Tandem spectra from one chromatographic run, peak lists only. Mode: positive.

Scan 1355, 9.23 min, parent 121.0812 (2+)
(74.073,999),(74.079,300),(75.076,121),(78.013,44),(78.027,61),(78.037,73),(121.081,137)

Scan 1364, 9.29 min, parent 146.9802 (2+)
(64.928,568),(78.003,110),(78.013,182),(78.019,317),(78.023,117),(78.029,305),(78.033,173),(78.036,133),(78.041,210),(78.046,182),(78.054,163),(108.786,220),(108.795,96),(121.876,122),(121.897,435),(121.915,440),(121.926,216),(121.941,415),(121.950,170),(121.965,154),(123.964,999),(126.888,136)

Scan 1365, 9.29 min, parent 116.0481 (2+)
(70.066,999)

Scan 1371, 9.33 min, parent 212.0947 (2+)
(58.066,44),(59.050,8),(70.066,6),(72.082,38),(78.012,8),(78.018,5),(78.022,6),(78.038,12),(78.051,6),(88.076,14),(90.092,46),(121.898,10),(121.906,6),(121.918,13),(121.935,8),(121.961,6),(123.011,35),(168.069,14),(212.095,999)

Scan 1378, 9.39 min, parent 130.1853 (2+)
(57.071,999),(74.097,808),(78.011,45),(78.015,49),(78.023,104),(78.028,83),(78.035,102),(78.038,54),(78.045,96),(121.891,58),(121.900,94),(121.915,65),(121.927,156),(121.946,92)

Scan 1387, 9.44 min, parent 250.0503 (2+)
(78.006,124),(78.017,437),(78.023,118),(78.028,328),(78.033,138),(78.037,194),(78.042,168),(78.050,248),(108.417,130),(121.876,110),(121.897,444),(121.919,558),(121.928,91),(121.936,209),(121.946,150),(121.962,172),(126.458,164),(134.205,83),(160.967,651),(179.218,96),(213.045,188),(250.051,999)

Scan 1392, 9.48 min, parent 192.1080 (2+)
(78.028,44),(98.078,443),(101.070,174),(114.073,41),(121.899,51),(121.921,69),(127.076,222),(130.068,320),(145.100,999),(156.074,192),(174.085,536),(192.108,66)

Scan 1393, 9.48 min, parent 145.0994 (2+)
(62.930,84),(70.056,53),(78.014,105),(78.020,56),(78.027,121),(78.032,89),(78.042,101),(78.051,58),(98.078,999),(114.073,66),(121.893,117),(121.917,194),(121.927,78),(121.946,67),(121.966,176),(127.076,316),(127.088,55),(145.099,380)

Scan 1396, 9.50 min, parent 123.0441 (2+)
(53.039,52),(77.039,40),(78.014,85),(78.026,56),(78.041,70),(78.050,48),(80.050,57),(95.050,999),(105.045,87),(123.044,234)

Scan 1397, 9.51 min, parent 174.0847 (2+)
(78.014,64),(78.026,76),(78.032,79),(78.041,62),(78.050,49),(98.078,171),(101.070,577),(111.065,77),(121.896,101),(121.918,129),(121.929,71),(121.936,74),(121.947,44),(127.076,408),(130.068,999),(156.074,257),(174.085,67)

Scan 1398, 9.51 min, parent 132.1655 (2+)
(58.074,212),(68.959,101),(72.691,101),(78.002,146),(78.006,149),(78.018,441),(78.029,360),(78.037,376),(78.043,213),(78.051,165),(93.769,102),(108.584,157),(108.592,196),(121.875,136),(121.888,153),(121.899,491),(121.920,577),(121.937,372),(121.948,188),(121.963,163),(126.656,166),(132.166,999)

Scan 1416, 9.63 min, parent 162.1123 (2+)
(57.034,18),(58.066,15),(60.082,157),(78.006,18),(78.013,29),(78.019,29),(78.025,36),(78.030,19),(78.035,20),(78.041,43),(78.050,24),(85.029,97),(93.770,14),(102.092,81),(103.039,217),(121.873,18),(121.898,56),(121.910,18),(121.922,46),(121.940,60),(121.958,16),(162.113,999)

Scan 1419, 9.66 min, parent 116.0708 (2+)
(70.066,999),(116.071,131)

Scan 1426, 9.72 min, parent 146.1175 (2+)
(54.192,63),(60.082,447),(77.981,51),(78.006,105),(78.011,72),(78.017,242),(78.029,230),(78.033,62),(78.038,198),(78.047,98),(78.052,85),(87.045,999),(100.076,200),(109.268,97),(121.881,55),(121.893,188),(121.904,97),(121.916,292),(121.933,146),(121.945,203),(121.961,58),(146.118,642)

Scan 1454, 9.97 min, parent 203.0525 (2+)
(70.066,137),(70.595,56),(77.981,57),(78.006,150),(78.012,97),(78.017,339),(78.030,251),(78.039,294),(78.048,124),(78.053,120),(109.083,73),(109.106,74),(121.864,68),(121.873,112),(121.887,65),(121.897,363),(121.918,454),(121.938,244),(121.948,88),(121.965,107),(203.053,999),(214.333,107)

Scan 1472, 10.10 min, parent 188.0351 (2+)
(54.180,140),(77.994,169),(78.005,254),(78.015,406),(78.020,258),(78.031,432),(78.038,596),(78.051,372),(94.585,184),(94.603,152),(121.854,154),(121.875,257),(121.894,631),(121.904,243),(121.914,483),(121.925,457),(121.940,736),(121.965,250),(124.037,743),(127.273,157),(180.376,168),(188.035,999)

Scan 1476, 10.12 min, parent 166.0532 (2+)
(56.050,338),(74.024,999),(75.027,209),(102.056,210),(121.924,50),(121.943,45),(149.027,208),(166.053,151)

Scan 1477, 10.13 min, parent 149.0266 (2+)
(57.034,136),(61.011,170),(62.991,202),(65.006,390),(65.040,151),(78.006,130),(78.013,133),(78.018,237),(78.025,119),(78.031,228),(78.039,424),(78.045,152),(108.253,134),(121.030,156),(121.898,368),(121.910,130),(121.921,458),(121.938,347),(121.949,208),(121.964,120),(126.262,151),(149.026,999)

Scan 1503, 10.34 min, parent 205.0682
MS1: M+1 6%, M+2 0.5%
(78.007,12),(78.012,15),(78.016,20),(78.021,32),(78.030,46),(78.037,14),(78.042,47),(78.048,11),(78.053,16),(83.051,9),(109.101,9),(109.111,11),(121.876,15),(121.886,12),(121.894,19),(121.905,30),(121.921,64),(121.935,14),(121.946,48),(121.958,14),(121.967,12),(205.068,999)

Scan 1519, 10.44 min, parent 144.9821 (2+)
(56.157,93),(62.930,461),(78.005,179),(78.018,490),(78.026,191),(78.031,254),(78.037,162),(78.042,344),(78.053,223),(108.984,134),(121.874,186),(121.900,406),(121.915,458),(121.926,209),(121.937,300),(121.947,261),(121.966,999),(127.133,111),(127.145,123),(138.980,93),(144.983,149),(150.209,95)

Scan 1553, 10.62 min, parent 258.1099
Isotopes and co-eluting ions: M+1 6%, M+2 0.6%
(60.082,61),(71.074,41),(86.097,143),(98.985,80),(104.107,999),(125.000,142),(184.073,71),(258.110,313)

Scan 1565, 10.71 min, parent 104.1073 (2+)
(58.066,55),(60.082,359),(77.996,20),(78.008,32),(78.019,83),(78.029,71),(78.034,24),(78.038,49),(78.044,34),(78.051,43),(82.438,18),(86.097,26),(93.765,19),(104.107,999),(108.664,22),(108.673,19),(121.878,35),(121.900,87),(121.920,105),(121.938,53),(121.949,45),(121.964,31)

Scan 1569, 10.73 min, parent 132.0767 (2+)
(78.021,66),(78.032,79),(78.041,111),(90.056,999),(121.893,61),(121.904,44),(121.916,77),(121.928,76),(121.943,110),(132.077,516)

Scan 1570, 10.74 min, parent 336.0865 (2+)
(60.082,46),(71.074,87),(78.016,50),(78.030,58),(78.041,73),(78.051,30),(86.097,179),(96.995,34),(104.107,631),(121.902,55),(121.917,67),(121.930,53),(121.939,48),(121.951,28),(176.962,543),(182.084,90),(184.966,165),(202.977,589),(211.608,36),(262.050,100),(318.077,49),(336.087,999)

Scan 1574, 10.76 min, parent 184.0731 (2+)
(60.082,90),(71.074,88),(78.005,32),(78.012,42),(78.016,73),(78.023,33),(78.028,71),(78.034,31),(78.038,34),(78.043,88),(78.052,35),(86.097,435),(98.985,180),(109.305,34),(121.876,33),(121.898,102),(121.921,134),(121.939,70),(121.950,43),(121.967,29),(125.000,273),(184.073,999)

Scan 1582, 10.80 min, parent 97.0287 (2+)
(58.708,40),(69.034,506),(77.995,67),(78.006,107),(78.017,274),(78.029,218),(78.037,109),(78.042,154),(78.050,104),(97.029,999),(99.580,40),(101.439,47),(109.533,70),(109.552,62),(110.500,44)

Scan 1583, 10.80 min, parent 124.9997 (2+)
(78.007,95),(78.018,240),(78.028,197),(78.033,77),(78.041,228),(78.045,68),(78.054,76),(78.068,95),(94.301,52),(98.985,999),(108.778,56),(108.786,52),(121.836,56),(121.848,52),(121.878,61),(121.900,234),(121.919,284),(121.929,80),(121.945,236),(121.952,51),(125.000,914),(126.888,74)

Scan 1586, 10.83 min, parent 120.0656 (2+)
(56.050,731),(57.034,42),(74.061,999),(78.006,49),(78.014,45),(78.019,92),(78.022,73),(78.026,80),(78.033,103),(78.037,51),(78.043,101),(78.053,49),(102.055,205),(120.066,49),(121.874,44),(121.890,45),(121.900,113),(121.906,77),(121.914,112),(121.927,136),(121.946,102),(121.965,52)

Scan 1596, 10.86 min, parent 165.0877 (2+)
(88.061,46),(89.069,177),(100.056,94),(102.072,67),(118.079,999),(121.894,45),(121.917,65),(121.936,41),(165.088,231)

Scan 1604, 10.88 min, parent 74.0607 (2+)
(56.050,999),(57.034,480),(74.061,662),(78.019,84),(78.032,80),(78.044,77)

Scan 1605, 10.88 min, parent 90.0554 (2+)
(67.154,79),(70.066,118),(72.082,999),(77.283,66),(78.004,187),(78.012,142),(78.017,411),(78.025,131),(78.030,157),(78.036,210),(78.041,286),(78.045,116),(78.052,189),(78.083,75),(90.056,460),(93.760,90),(94.213,89),(94.220,79),(94.227,76),(108.689,112),(108.697,130)

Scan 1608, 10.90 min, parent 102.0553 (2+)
(56.050,999),(58.066,108),(74.097,164),(78.016,51),(78.038,45),(84.045,46),(102.055,86)

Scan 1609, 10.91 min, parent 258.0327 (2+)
(60.082,67),(71.074,53),(86.097,136),(98.985,86),(104.108,999),(125.000,146),(184.073,63)

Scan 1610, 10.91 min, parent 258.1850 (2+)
(60.082,54),(86.097,100),(98.985,62),(104.108,999),(125.000,126),(184.073,73)

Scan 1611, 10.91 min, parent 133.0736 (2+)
(88.059,46),(90.056,521),(91.059,999),(121.899,44),(121.921,56)

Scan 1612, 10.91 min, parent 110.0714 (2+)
(54.191,43),(56.050,198),(78.004,62),(78.015,146),(78.026,124),(78.034,57),(78.040,146),(78.048,41),(81.045,78),(82.053,60),(83.061,750),(93.045,587),(110.072,999),(121.853,43),(121.886,43),(121.897,132),(121.906,46),(121.917,192),(121.934,58),(121.945,93),(121.960,37),(126.458,48)

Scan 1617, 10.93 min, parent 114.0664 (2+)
(78.003,57),(78.014,31),(78.019,128),(78.029,125),(78.034,91),(78.042,172),(78.046,57),(78.053,64),(79.055,61),(86.072,138),(109.572,47),(109.581,63),(114.067,999),(121.877,32),(121.894,108),(121.906,94),(121.914,63),(121.925,159),(121.933,117),(121.939,68),(121.949,68),(121.960,48)

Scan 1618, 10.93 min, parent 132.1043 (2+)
(78.016,47),(78.040,41),(87.056,42),(90.056,999),(121.896,42),(121.940,46)

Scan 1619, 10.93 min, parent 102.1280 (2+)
(56.050,873),(58.066,172),(72.082,47),(74.097,291),(78.019,62),(78.028,62),(78.040,61),(84.045,50),(102.128,999)

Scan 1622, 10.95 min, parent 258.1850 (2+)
(60.082,70),(71.074,49),(86.097,154),(98.985,102),(104.108,999),(125.000,154),(184.073,83)

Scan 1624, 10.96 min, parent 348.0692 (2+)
(97.029,40),(136.062,999),(348.070,235)

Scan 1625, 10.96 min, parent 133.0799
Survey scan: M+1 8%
(78.019,70),(78.029,54),(78.040,68),(90.056,555),(91.059,999),(121.898,68),(121.927,68),(133.081,635)

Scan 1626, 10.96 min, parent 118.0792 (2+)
(60.057,187),(78.017,63),(78.031,76),(78.042,78),(78.053,35),(87.053,66),(88.061,71),(89.068,742),(100.056,510),(118.079,999),(121.879,33),(121.895,39),(121.906,38),(121.923,120),(121.945,76)

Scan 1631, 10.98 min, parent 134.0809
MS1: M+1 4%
(77.996,53),(78.008,67),(78.016,80),(78.021,85),(78.024,54),(78.029,158),(78.035,84),(78.040,139),(78.046,92),(78.055,74),(91.059,158),(92.060,999),(121.855,48),(121.880,60),(121.895,110),(121.906,74),(121.912,65),(121.915,59),(121.921,242),(121.941,161),(121.954,73),(134.082,620)

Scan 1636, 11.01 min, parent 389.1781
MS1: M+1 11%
(78.006,239),(78.017,451),(78.027,252),(78.033,203),(78.035,348),(78.040,469),(78.048,134),(78.053,323),(78.075,154),(98.985,132),(104.107,745),(121.856,164),(121.877,157),(121.899,543),(121.917,576),(121.928,130),(121.934,227),(121.944,544),(121.959,143),(121.968,175),(215.026,179),(258.111,999)

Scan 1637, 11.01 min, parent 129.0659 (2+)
(56.050,66),(78.019,49),(78.040,43),(83.061,999),(121.925,64),(129.066,217)

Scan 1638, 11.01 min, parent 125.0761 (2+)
(60.057,857),(78.006,52),(78.011,67),(78.020,145),(78.029,188),(78.035,54),(78.041,192),(78.068,999),(89.055,53),(98.985,576),(107.066,252),(121.881,49),(121.900,163),(121.908,45),(121.917,150),(121.928,120),(121.940,134),(121.951,71),(121.964,54),(125.076,44)

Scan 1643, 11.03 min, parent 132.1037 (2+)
(78.017,47),(78.031,45),(78.042,53),(87.056,46),(90.056,999),(121.921,65),(121.943,63)

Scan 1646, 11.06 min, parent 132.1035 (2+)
(78.019,43),(87.056,50),(90.056,999),(121.925,50)

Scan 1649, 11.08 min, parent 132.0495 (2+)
(87.056,41),(90.056,999)

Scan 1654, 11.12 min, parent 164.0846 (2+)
(78.005,55),(78.016,171),(78.028,164),(78.037,101),(78.043,133),(78.052,82),(88.065,160),(88.071,59),(89.068,81),(99.053,150),(101.068,75),(109.399,68),(117.076,999),(117.083,465),(118.079,289),(121.874,67),(121.896,168),(121.920,251),(121.937,113),(121.948,126),(121.965,72),(164.084,328)

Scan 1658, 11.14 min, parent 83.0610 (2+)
(56.050,539),(73.326,22),(77.984,31),(78.008,37),(78.017,108),(78.022,46),(78.032,90),(78.038,83),(78.044,70),(78.050,33),(78.054,29),(78.476,22),(83.061,999),(89.273,23),(93.897,25),(102.329,22)

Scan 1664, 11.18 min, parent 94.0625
(77.993,168),(78.005,408),(78.017,999),(78.028,787),(78.033,206),(78.038,812),(78.043,242),(78.053,382),(78.072,256),(94.063,239)

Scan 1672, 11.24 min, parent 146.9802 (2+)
(64.928,461),(78.007,209),(78.015,260),(78.021,195),(78.029,357),(78.034,124),(78.041,462),(78.045,101),(78.051,235),(84.045,134),(93.767,106),(109.275,100),(121.872,89),(121.898,468),(121.914,147),(121.925,361),(121.933,308),(121.947,316),(121.955,106),(121.967,170),(123.965,999),(127.459,108)

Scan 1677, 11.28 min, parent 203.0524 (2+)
(78.008,361),(78.017,553),(78.022,264),(78.026,257),(78.031,673),(78.038,212),(78.043,595),(78.054,276),(90.148,144),(109.428,179),(109.438,150),(109.449,160),(121.877,230),(121.894,318),(121.905,483),(121.922,999),(121.935,244),(121.943,869),(121.966,256),(127.656,187),(187.917,151),(203.053,911)

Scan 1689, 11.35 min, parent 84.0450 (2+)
(50.452,26),(51.992,24),(56.050,514),(72.751,26),(78.004,54),(78.015,117),(78.027,73),(78.041,122),(78.045,51),(78.049,48),(78.054,44),(84.045,999)

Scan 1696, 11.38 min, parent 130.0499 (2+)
(56.050,74),(84.045,999),(85.029,56),(130.050,164)

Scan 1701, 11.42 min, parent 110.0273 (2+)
(56.050,211),(78.008,50),(78.016,119),(78.021,42),(78.029,139),(78.034,88),(78.041,158),(78.046,46),(78.052,58),(81.045,84),(82.053,71),(83.061,999),(92.017,232),(93.045,655),(110.027,193),(121.879,45),(121.895,123),(121.906,53),(121.921,200),(121.931,83),(121.944,160),(121.965,51)

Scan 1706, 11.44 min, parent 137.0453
(78.004,172),(78.009,276),(78.017,999),(78.022,182),(78.026,333),(78.031,434),(78.036,686),(78.042,348),(78.046,293),(78.053,393),(108.996,360),(109.005,275),(121.834,215),(121.854,227),(121.898,958),(121.915,755),(121.926,476),(121.937,799),(121.948,235),(121.959,253),(127.134,338),(137.045,537)

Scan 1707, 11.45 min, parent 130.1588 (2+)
(56.050,68),(84.045,999),(85.029,58)

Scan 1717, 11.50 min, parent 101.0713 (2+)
(56.050,311),(78.016,62),(78.038,67),(84.045,999)

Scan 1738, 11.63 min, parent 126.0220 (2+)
(78.015,44),(78.026,32),(78.040,60),(108.012,593),(108.996,40),(121.902,39),(121.923,59),(121.939,54),(121.965,27),(126.022,999)

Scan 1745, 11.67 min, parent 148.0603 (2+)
(56.050,69),(78.006,44),(78.015,75),(78.021,100),(78.030,133),(78.037,48),(78.042,107),(78.047,44),(78.054,54),(84.045,999),(85.043,43),(85.048,240),(102.055,198),(121.879,51),(121.897,143),(121.915,98),(121.927,103),(121.939,131),(121.964,45),(127.430,41),(130.050,168),(131.054,144)

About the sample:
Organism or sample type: Mus musculus
Instrument: Thermo Q Exactive HF hybrid Orbitrap
Preparation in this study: Cell pellets extracted with 80% methanol plus amino acid standards, bead homogenized, dried, reconstituted in water; ZIC-pHILIC column, Q Exactive HF, polarity switching data-dependent acquisition.
Treatment: DRP-104 (sirpiglenastat, DON pro-drug)
Material: cultured cells
Sample: chromatography: HILIC; SeQuant ZIC- pHILIC (150 x 2.1mm, 5um)
Study: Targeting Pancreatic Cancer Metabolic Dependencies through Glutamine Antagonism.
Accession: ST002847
